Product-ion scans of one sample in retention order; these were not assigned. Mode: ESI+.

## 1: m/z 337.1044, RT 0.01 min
84.9599 / 125
158.9257 / 260
176.9377 / 106
186.9228 / 108
194.9481 / 138
198.9975 / 180
204.9336 / 176
214.9172 / 295
217.0058 / 102
222.9434 / 185
232.9269 / 308
233.9666 / 157
240.9515 / 109
250.9373 / 584
258.9624 / 999
276.9728 / 212
294.9185 / 114
337.1034 / 235

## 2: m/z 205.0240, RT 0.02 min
81.9620 / 44
84.9605 / 999
98.9862 / 542
102.9699 / 185
116.9956 / 248
120.9801 / 79
135.0074 / 232
144.9917 / 170
153.0187 / 109
156.9737 / 65
163.0018 / 258
174.9842 / 208
181.0133 / 45
184.9706 / 52

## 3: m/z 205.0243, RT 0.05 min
84.9606 / 999
98.9874 / 610
102.9712 / 223
116.9972 / 348
120.9814 / 43
135.0074 / 244
144.9917 / 267
153.0186 / 88
156.9731 / 51
163.0015 / 279
174.9845 / 176
181.0116 / 82
184.9698 / 88

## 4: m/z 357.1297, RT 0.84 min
105.0320 / 50
120.0443 / 999
121.0462 / 82
132.0436 / 78
134.0603 / 117
146.0596 / 84
163.0730 / 56
188.0682 / 54
189.0469 / 46
198.0544 / 233
200.0670 / 76
205.0263 / 50
207.1113 / 44
246.0725 / 61

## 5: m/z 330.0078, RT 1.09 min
98.9871 / 68
105.0348 / 275
132.0432 / 107
133.0493 / 52
149.0597 / 999
150.0638 / 76
167.0818 / 66
178.0176 / 56
180.0338 / 52
196.0273 / 111
206.0121 / 83
216.0557 / 49
224.0233 / 237
231.0035 / 65
242.0336 / 202
247.0493 / 63
263.0443 / 125
286.9340 / 59

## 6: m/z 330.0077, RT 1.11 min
98.9876 / 55
105.0343 / 392
132.0432 / 83
149.0602 / 999
159.0358 / 145
162.0216 / 57
167.0816 / 52
178.0175 / 50
180.0326 / 68
187.1043 / 78
188.0019 / 57
196.0293 / 77
206.0130 / 115
214.0373 / 72
216.0551 / 66
224.0236 / 165
242.0330 / 155
286.9305 / 73

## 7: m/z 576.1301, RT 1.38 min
105.0347 / 175
174.0231 / 55
180.0654 / 89
192.0336 / 196
210.0440 / 317
218.0126 / 175
228.0542 / 271
236.0237 / 492
254.0341 / 999
255.0371 / 102
272.0445 / 359
327.1032 / 262
345.1121 / 278
371.0921 / 111
397.0723 / 361
398.0756 / 95
415.0823 / 878
416.0856 / 231

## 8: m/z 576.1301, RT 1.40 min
105.0342 / 147
180.0652 / 86
192.0334 / 172
210.0438 / 272
218.0124 / 185
228.0540 / 255
236.0228 / 420
254.0335 / 999
255.0382 / 118
272.0439 / 314
327.1012 / 227
328.1061 / 57
345.1124 / 237
371.0931 / 114
397.0715 / 394
398.0753 / 96
415.0821 / 940
416.0847 / 212

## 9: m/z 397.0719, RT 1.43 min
105.0345 / 150
144.0797 / 67
174.0225 / 228
180.0333 / 48
192.0331 / 590
210.0439 / 999
211.0476 / 84
218.0135 / 124
228.0538 / 779
229.0578 / 58
236.0228 / 395
237.0269 / 56
254.0339 / 792
255.0373 / 71
272.0443 / 191
296.0547 / 119
327.1029 / 75
345.1165 / 49

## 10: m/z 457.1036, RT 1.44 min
105.0337 / 64
174.0225 / 118
192.0333 / 363
210.0437 / 544
211.0441 / 51
218.0130 / 148
228.0540 / 524
229.0564 / 54
236.0232 / 442
254.0335 / 999
255.0359 / 118
272.0445 / 269
296.0544 / 86
327.1025 / 145
345.1127 / 134
397.0711 / 126
415.0815 / 286
416.0872 / 51

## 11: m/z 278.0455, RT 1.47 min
105.0341 / 149
162.0230 / 137
174.0226 / 261
180.0333 / 155
181.0192 / 68
183.0341 / 62
192.0335 / 720
193.0361 / 94
198.0435 / 94
199.0272 / 76
210.0443 / 999
211.0486 / 73
228.0542 / 731
234.9513 / 190
236.0220 / 152
245.0294 / 67
254.0343 / 275
272.0428 / 109

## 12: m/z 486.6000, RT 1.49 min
105.0340 / 999
106.0364 / 122
180.0655 / 295
181.0712 / 63
228.0545 / 58
236.0276 / 81
254.0336 / 123
264.0216 / 73
295.1029 / 60
308.1215 / 88
309.9889 / 60
367.0179 / 147
427.0484 / 68
435.0152 / 67
453.0276 / 450
454.0331 / 108
471.0381 / 548
472.0493 / 105

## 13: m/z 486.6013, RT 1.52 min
77.0402 / 43
105.0340 / 999
106.0372 / 87
180.0133 / 66
180.0639 / 272
192.0337 / 53
236.0207 / 49
254.0329 / 70
339.0941 / 58
367.0120 / 45
383.0787 / 59
427.0478 / 40
435.0157 / 47
453.0278 / 466
454.0320 / 107
471.0394 / 473
472.0414 / 102

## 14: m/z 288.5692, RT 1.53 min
95.0502 / 60
105.0336 / 999
106.0378 / 99
162.0226 / 66
174.0231 / 229
180.0344 / 84
180.0650 / 97
181.0163 / 55
192.0332 / 570
193.0355 / 47
198.0437 / 60
210.0439 / 805
211.0476 / 79
224.0508 / 71
228.0541 / 522
236.0240 / 67
254.0340 / 194
272.0444 / 58

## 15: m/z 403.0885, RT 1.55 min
105.0337 / 155
214.0368 / 52
223.0929 / 62
224.0293 / 999
225.0342 / 136
295.0994 / 61

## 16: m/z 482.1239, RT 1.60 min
97.9917 / 78
116.0019 / 58
130.0500 / 60
134.0123 / 50
144.0800 / 48
206.0482 / 86
218.0487 / 79
224.0598 / 60
236.0588 / 79
259.0748 / 551
260.0623 / 111
277.0856 / 999
278.0871 / 177
281.0721 / 51
295.0971 / 91
303.0660 / 83
312.0728 / 118
321.0751 / 60

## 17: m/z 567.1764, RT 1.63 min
206.0473 / 44
259.0754 / 489
260.0632 / 53
277.0856 / 999
278.0873 / 134
281.0725 / 59
287.1013 / 49
295.0956 / 77
303.0695 / 300
304.0779 / 66
305.0769 / 45
312.0711 / 235
321.0754 / 84
344.1281 / 153
435.1209 / 49
479.1978 / 82
523.1882 / 55
567.1763 / 116

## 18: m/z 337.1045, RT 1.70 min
174.0220 / 196
192.0330 / 546
210.0427 / 999
211.0458 / 137
228.0532 / 764
236.0242 / 378
242.0592 / 274
250.0641 / 282
254.0334 / 872
258.9613 / 169
263.0979 / 250
268.0765 / 662
272.0456 / 234
279.0904 / 167
281.1040 / 223
291.0914 / 374
335.0839 / 149
337.1049 / 390

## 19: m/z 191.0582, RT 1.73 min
91.0553 / 999
97.9927 / 50
105.0291 / 54
116.0031 / 47
124.0065 / 266
140.0024 / 87
142.0174 / 435
147.0438 / 40
158.0141 / 120
159.0428 / 43
160.0284 / 371
162.0543 / 53
167.0119 / 51
176.0231 / 41
178.0386 / 63
185.0232 / 78

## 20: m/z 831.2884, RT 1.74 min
259.0755 / 147
277.0858 / 386
278.0881 / 55
309.0819 / 56
312.0704 / 49
344.1283 / 205
345.1302 / 46
435.1219 / 162
462.1691 / 56
479.1974 / 192
480.1998 / 54
523.1862 / 167
524.1906 / 55
567.1764 / 999
568.1796 / 359
569.1832 / 55

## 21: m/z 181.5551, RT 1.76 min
77.0409 / 49
91.0548 / 999
95.0503 / 146
96.0166 / 63
97.9923 / 59
105.0348 / 697
106.0375 / 59
116.0018 / 59
124.0069 / 314
138.0438 / 43
139.0285 / 76
140.0035 / 95
142.0174 / 373
158.0133 / 86
160.0281 / 450
176.0213 / 78
178.0392 / 97

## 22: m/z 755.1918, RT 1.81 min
259.0751 / 443
260.0767 / 72
277.0857 / 999
278.0882 / 121
287.0997 / 107
295.0964 / 64
303.0638 / 62
321.0760 / 158
339.0858 / 258
344.1284 / 250
345.1269 / 83
479.1988 / 187
491.0798 / 252
509.0907 / 182
510.0937 / 60
523.1870 / 176
567.1771 / 863
568.1800 / 290

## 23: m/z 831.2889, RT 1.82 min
259.0758 / 142
277.0856 / 380
312.0703 / 44
344.1291 / 202
345.1290 / 53
395.1280 / 41
435.1223 / 161
462.1714 / 50
479.1958 / 168
480.1985 / 47
523.1875 / 167
524.1888 / 49
567.1761 / 999
568.1793 / 308
569.1819 / 50

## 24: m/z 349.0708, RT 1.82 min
97.9918 / 440
116.0026 / 419
134.0124 / 272
181.0170 / 153
188.0383 / 146
199.0290 / 275
206.0490 / 279
218.0493 / 358
224.0600 / 170
236.0583 / 606
259.0758 / 724
260.0584 / 353
261.1064 / 121
277.0859 / 999
278.0685 / 210
281.0025 / 133
287.1000 / 694
288.1028 / 146

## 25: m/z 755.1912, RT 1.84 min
259.0758 / 431
260.0778 / 67
277.0859 / 999
278.0877 / 129
287.1007 / 112
295.0975 / 76
321.0753 / 179
339.0862 / 257
344.1275 / 302
479.1950 / 233
480.1989 / 69
491.0802 / 264
492.0825 / 67
509.0909 / 225
510.0941 / 71
523.1871 / 194
567.1764 / 931
568.1780 / 272

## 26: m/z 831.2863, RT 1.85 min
259.0756 / 139
277.0860 / 349
278.0879 / 66
303.0663 / 47
344.1278 / 195
345.1284 / 41
435.1220 / 141
462.1731 / 55
479.1975 / 174
480.1991 / 47
523.1876 / 177
524.1878 / 47
567.1774 / 999
568.1789 / 329
569.1814 / 67

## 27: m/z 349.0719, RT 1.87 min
97.9912 / 480
116.0018 / 409
134.0138 / 294
152.0243 / 159
188.0383 / 155
199.0273 / 406
206.0477 / 411
218.0470 / 439
224.0601 / 236
236.0589 / 693
259.0753 / 923
260.0600 / 361
262.9889 / 143
277.0854 / 999
278.0814 / 153
279.1203 / 153
287.0992 / 737
288.1037 / 153

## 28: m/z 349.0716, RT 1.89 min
97.9918 / 325
116.0021 / 328
134.0130 / 183
181.0170 / 207
199.0276 / 297
206.0483 / 335
217.0383 / 213
218.0488 / 352
224.0601 / 232
236.0605 / 847
259.0750 / 657
260.0615 / 202
262.9892 / 168
277.0858 / 999
278.0739 / 218
279.1217 / 142
280.9998 / 160
287.0997 / 783

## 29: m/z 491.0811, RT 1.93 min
97.9914 / 61
116.0011 / 88
134.0127 / 58
206.0504 / 113
218.0488 / 75
224.0588 / 69
236.0579 / 171
259.0758 / 702
260.0647 / 137
277.0860 / 999
278.0865 / 141
287.1005 / 495
288.1049 / 72
293.0808 / 52
295.0981 / 55
303.0670 / 89
312.0710 / 102
321.0769 / 107

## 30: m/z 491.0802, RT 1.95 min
97.9923 / 53
116.0023 / 87
188.0374 / 55
206.0496 / 82
224.0585 / 105
236.0598 / 109
248.0604 / 52
259.0751 / 616
260.0611 / 105
277.0859 / 999
278.0876 / 109
287.1003 / 461
295.0966 / 87
303.0634 / 74
312.0726 / 92
321.0767 / 83
339.0866 / 63
405.0278 / 64

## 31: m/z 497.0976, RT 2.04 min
123.0521 / 50
130.0526 / 41
153.0262 / 44
232.9872 / 181
259.0765 / 68
262.9896 / 50
266.9600 / 52
270.0724 / 107
277.0836 / 65
287.0997 / 999
288.1028 / 135
309.0812 / 193
337.1021 / 63

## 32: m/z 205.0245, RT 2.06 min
81.9603 / 51
84.9603 / 999
91.0540 / 139
97.9940 / 64
98.9876 / 349
102.9700 / 144
116.9973 / 255
120.9840 / 96
135.0081 / 159
138.9895 / 72
142.0172 / 59
144.9915 / 376
153.0209 / 81
156.9744 / 96
160.0277 / 173
163.0037 / 283
174.9850 / 119

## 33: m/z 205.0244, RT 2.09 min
84.9602 / 999
91.0549 / 59
98.9870 / 516
102.9716 / 227
116.9965 / 240
124.0070 / 92
130.0671 / 56
135.0062 / 217
138.9642 / 50
142.0173 / 73
144.9924 / 292
153.0193 / 107
156.9756 / 82
163.0031 / 292
174.9839 / 245
181.0119 / 99
184.9654 / 84

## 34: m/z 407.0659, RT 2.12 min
98.9868 / 282
135.0074 / 180
163.0072 / 275
181.0163 / 511
199.0282 / 724
217.0387 / 335
223.0393 / 95
226.9687 / 181
241.0497 / 363
243.0624 / 117
244.9783 / 459
259.0598 / 214
262.9894 / 999
263.9915 / 144
281.0002 / 627
287.0015 / 206
305.0112 / 691
323.0213 / 716

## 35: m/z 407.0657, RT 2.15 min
98.9872 / 236
116.9982 / 120
163.0064 / 238
181.0160 / 559
199.0275 / 720
217.0375 / 485
226.9682 / 131
241.0497 / 457
243.0658 / 152
244.9788 / 420
259.0605 / 147
262.9885 / 999
263.9937 / 130
264.9880 / 109
280.9995 / 635
287.0009 / 190
305.0102 / 741
323.0215 / 720

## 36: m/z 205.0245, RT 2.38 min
81.9620 / 46
84.9604 / 999
98.9868 / 456
102.9708 / 149
116.9976 / 205
120.9805 / 62
135.0070 / 272
138.9929 / 54
144.9914 / 274
163.0029 / 215
174.9841 / 197
181.0118 / 83

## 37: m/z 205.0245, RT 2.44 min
84.9602 / 999
98.9868 / 460
102.9699 / 134
116.9965 / 173
120.9811 / 62
135.0088 / 166
144.9913 / 149
156.9745 / 54
163.0013 / 185
174.9850 / 224
181.0135 / 63

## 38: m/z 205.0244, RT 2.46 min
84.9603 / 999
98.9876 / 428
102.9706 / 156
116.9973 / 224
120.9813 / 59
135.0089 / 188
144.9946 / 181
153.0177 / 71
156.9723 / 49
163.0027 / 188
174.9850 / 178
181.0120 / 91
184.9680 / 82

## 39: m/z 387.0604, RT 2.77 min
89.0608 / 914
110.9782 / 67
123.1169 / 76
128.9854 / 66
130.0639 / 94
133.0860 / 999
134.0868 / 61
162.9937 / 75
163.0314 / 69
170.9981 / 73
175.0243 / 68
177.1123 / 400
188.9850 / 71
189.0099 / 72
207.0218 / 62
214.9870 / 77
232.9988 / 94
371.2251 / 134

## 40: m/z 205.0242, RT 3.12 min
84.9605 / 999
98.9869 / 712
102.9693 / 241
116.9974 / 217
135.0086 / 242
144.9929 / 383
153.0169 / 46
156.9748 / 87
160.0282 / 47
163.0029 / 254
174.9838 / 147
184.9734 / 62

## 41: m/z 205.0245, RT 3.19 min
84.9603 / 999
98.9870 / 668
102.9717 / 237
105.0434 / 57
116.9970 / 480
120.9810 / 62
135.0081 / 202
144.9908 / 239
146.0616 / 48
153.0188 / 145
156.9732 / 46
163.0043 / 180
174.9845 / 123
181.0131 / 69

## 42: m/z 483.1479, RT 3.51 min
137.0594 / 67
151.0743 / 88
180.1017 / 198
191.1052 / 65
283.1285 / 97
289.1023 / 65
293.1473 / 335
294.1511 / 77
295.1123 / 78
305.1006 / 342
306.1031 / 115
307.1158 / 999
308.1190 / 160
309.1104 / 72
315.0746 / 67
403.1388 / 69
481.1273 / 96
483.1479 / 238

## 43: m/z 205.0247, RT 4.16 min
84.9607 / 999
98.9861 / 813
102.9708 / 186
116.9976 / 412
120.9795 / 58
123.0451 / 60
135.0077 / 235
144.9918 / 340
153.0175 / 143
156.9730 / 53
163.0031 / 301
174.9875 / 115
181.0128 / 170
184.9687 / 69

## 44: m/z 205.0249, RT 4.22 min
84.9602 / 999
85.9647 / 49
98.9867 / 588
102.9701 / 119
116.9976 / 380
120.9779 / 58
135.0088 / 240
144.9931 / 310
153.0181 / 47
163.0024 / 248
174.9842 / 75
181.0124 / 75

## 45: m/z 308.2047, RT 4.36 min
83.0861 / 48
122.0965 / 805
123.0998 / 82
126.0913 / 87
164.1071 / 134
182.1174 / 999
183.1206 / 130
247.1804 / 159

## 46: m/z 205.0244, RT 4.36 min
84.9605 / 999
98.9867 / 480
102.9705 / 82
108.0830 / 86
116.9967 / 271
120.9819 / 49
122.0942 / 98
135.0069 / 183
144.9913 / 190
153.0165 / 109
163.0030 / 195
166.0549 / 75
174.9834 / 63
181.0129 / 148
182.0494 / 52
182.0829 / 56
184.0658 / 73
202.0738 / 61

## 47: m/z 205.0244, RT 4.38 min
84.9606 / 999
98.9866 / 440
102.9699 / 252
116.9981 / 302
119.0865 / 45
120.9810 / 70
135.0062 / 206
144.9910 / 230
153.0174 / 89
156.9752 / 50
163.0011 / 353
174.9877 / 46
181.0134 / 90

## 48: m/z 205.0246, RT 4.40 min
84.9604 / 999
98.9873 / 392
102.9709 / 104
116.9978 / 325
135.0069 / 222
144.9911 / 221
153.0163 / 43
156.9747 / 47
163.0042 / 200
174.9850 / 101
181.0129 / 116

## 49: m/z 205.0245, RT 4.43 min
81.9605 / 50
84.9600 / 999
98.9873 / 740
102.9710 / 259
116.9963 / 267
120.9796 / 71
135.0086 / 266
144.9918 / 246
153.0200 / 106
159.0234 / 44
163.0023 / 239
174.9879 / 71
181.0142 / 109
184.9665 / 53

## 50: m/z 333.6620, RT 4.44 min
84.9595 / 73
85.0304 / 47
98.9777 / 67
105.0349 / 191
116.9940 / 45
133.1008 / 47
149.0598 / 999
150.0639 / 49
158.9281 / 236
176.9381 / 48
186.9199 / 125
194.9497 / 90
204.9337 / 117
214.9197 / 214
222.9417 / 84
232.9289 / 297
250.9368 / 331
258.9593 / 53

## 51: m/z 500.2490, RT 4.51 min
141.0179 / 161
151.0757 / 999
151.1135 / 52
152.0810 / 82
162.1119 / 197
163.0753 / 83
175.0738 / 88
191.1066 / 164
271.1665 / 82
289.1787 / 291
290.1832 / 105
319.1421 / 48
323.1448 / 43
329.1714 / 43
341.1597 / 47
453.2549 / 41

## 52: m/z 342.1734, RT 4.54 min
85.0294 / 717
105.0331 / 93
128.9982 / 79
144.1030 / 108
155.0891 / 73
163.0756 / 80
181.0696 / 571
182.0732 / 73
199.0793 / 999
200.0795 / 94
201.0747 / 52
234.9066 / 47
252.9137 / 43
283.0989 / 304
342.1707 / 166

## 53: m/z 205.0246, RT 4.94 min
84.9604 / 999
98.9869 / 462
102.9698 / 156
116.9968 / 341
120.9791 / 59
135.0080 / 205
144.9915 / 192
153.0195 / 44
163.0033 / 197
174.9863 / 61
181.0139 / 96

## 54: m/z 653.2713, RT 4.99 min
187.0028 / 107
205.0131 / 253
214.9965 / 92
223.0237 / 98
233.0076 / 402
251.0190 / 251
275.0189 / 252
293.0296 / 314
337.1057 / 68
435.2159 / 244
436.2187 / 65
453.2278 / 999
454.2302 / 234
477.2404 / 176
491.1967 / 139
495.2495 / 216
496.2525 / 76
551.2202 / 62

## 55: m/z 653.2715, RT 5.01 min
187.0016 / 132
205.0125 / 231
214.9975 / 101
223.0233 / 74
233.0079 / 363
251.0178 / 244
275.0191 / 248
293.0291 / 280
337.1046 / 104
435.2167 / 223
436.2187 / 69
453.2273 / 999
454.2306 / 255
477.2388 / 167
491.1957 / 126
495.2502 / 208
551.2175 / 54
593.2369 / 65

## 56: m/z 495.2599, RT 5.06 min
95.0878 / 42
165.1257 / 90
191.1429 / 41
255.2152 / 121
273.2234 / 405
274.2262 / 90
283.2049 / 92
284.2047 / 40
301.2178 / 257
302.2201 / 58
319.2256 / 999
320.2319 / 282
492.2794 / 53

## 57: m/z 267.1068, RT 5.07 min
84.9617 / 498
98.9870 / 460
102.9719 / 64
116.9979 / 246
135.0078 / 143
144.9928 / 999
145.9948 / 49
153.0169 / 136
163.0037 / 781
181.0151 / 368

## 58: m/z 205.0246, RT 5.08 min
84.9608 / 999
98.9868 / 492
102.9708 / 284
116.9970 / 291
135.0083 / 210
144.9926 / 295
153.0178 / 104
163.0033 / 219
181.0136 / 65

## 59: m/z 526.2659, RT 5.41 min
113.0226 / 70
141.0182 / 212
165.0899 / 86
191.1072 / 302
192.1104 / 49
205.1211 / 251
206.1280 / 43
214.9198 / 49
217.1207 / 130
232.9265 / 79
245.1525 / 279
250.9393 / 95
285.1865 / 49
287.1998 / 999
288.2034 / 183
367.1441 / 68
463.2327 / 243
464.2313 / 73

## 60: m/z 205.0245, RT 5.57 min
84.9605 / 999
98.9869 / 459
102.9701 / 220
116.9976 / 349
120.9814 / 51
135.0076 / 191
144.9922 / 365
153.0184 / 91
163.0027 / 292
181.0123 / 92

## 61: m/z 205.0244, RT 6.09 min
84.9602 / 999
98.9862 / 353
102.9709 / 172
116.9963 / 230
135.0071 / 184
144.9921 / 204
153.0175 / 53
163.0023 / 255
181.0142 / 125

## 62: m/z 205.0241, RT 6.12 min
84.9611 / 999
98.9868 / 534
102.9714 / 145
116.9975 / 206
120.9798 / 43
135.0084 / 212
144.9911 / 235
153.0192 / 121
163.0025 / 188
181.0137 / 60

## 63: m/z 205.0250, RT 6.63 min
84.9609 / 999
98.9873 / 451
102.9706 / 253
116.9965 / 292
120.9818 / 97
135.0087 / 238
138.9917 / 48
144.9928 / 262
153.0188 / 134
163.0023 / 193
181.0118 / 93

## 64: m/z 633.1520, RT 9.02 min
158.9657 / 42
226.9525 / 96
337.1043 / 999
338.1096 / 191
633.1494 / 335

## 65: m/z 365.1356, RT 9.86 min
90.9774 / 999
158.9641 / 714
184.8888 / 103
226.9506 / 296
365.1379 / 389

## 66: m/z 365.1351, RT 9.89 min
90.9769 / 999
158.9644 / 553
163.0340 / 60
184.8874 / 65
226.9532 / 176
228.9519 / 54
365.1306 / 279

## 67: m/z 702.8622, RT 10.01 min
90.9777 / 111
158.9649 / 334
226.9510 / 999
227.9529 / 50
294.9399 / 71
337.1033 / 99
362.9234 / 210
430.9130 / 61
644.0134 / 45

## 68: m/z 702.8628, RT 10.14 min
90.9765 / 55
135.0003 / 72
158.9641 / 181
226.9507 / 999
294.9411 / 59
362.9283 / 131

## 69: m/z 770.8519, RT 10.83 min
158.9639 / 165
216.9221 / 41
226.9509 / 999
227.9563 / 48
265.9610 / 52
294.9398 / 96
362.9260 / 233
430.9157 / 140

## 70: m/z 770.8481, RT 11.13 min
158.9632 / 182
226.9510 / 999
227.9515 / 65
265.9657 / 47
294.9356 / 93
362.9279 / 248
430.9153 / 113

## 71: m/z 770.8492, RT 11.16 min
90.9764 / 64
158.9638 / 225
226.9504 / 999
227.9556 / 44
294.9397 / 77
362.9271 / 160
430.9143 / 134

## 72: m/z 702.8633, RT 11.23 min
90.9783 / 68
158.9627 / 253
226.9507 / 999
227.9539 / 50
294.9390 / 69
362.9255 / 154
430.9137 / 43

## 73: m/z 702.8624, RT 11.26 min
90.9770 / 74
158.9641 / 259
226.9507 / 999
227.9555 / 46
294.9380 / 59
362.9233 / 117

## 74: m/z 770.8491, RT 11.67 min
158.9631 / 133
226.9503 / 999
294.9406 / 69
362.9256 / 292
430.9129 / 148

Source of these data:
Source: Homo sapiens
MS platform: impact
Material: Urine
Clinical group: type 1 diabetes
Method: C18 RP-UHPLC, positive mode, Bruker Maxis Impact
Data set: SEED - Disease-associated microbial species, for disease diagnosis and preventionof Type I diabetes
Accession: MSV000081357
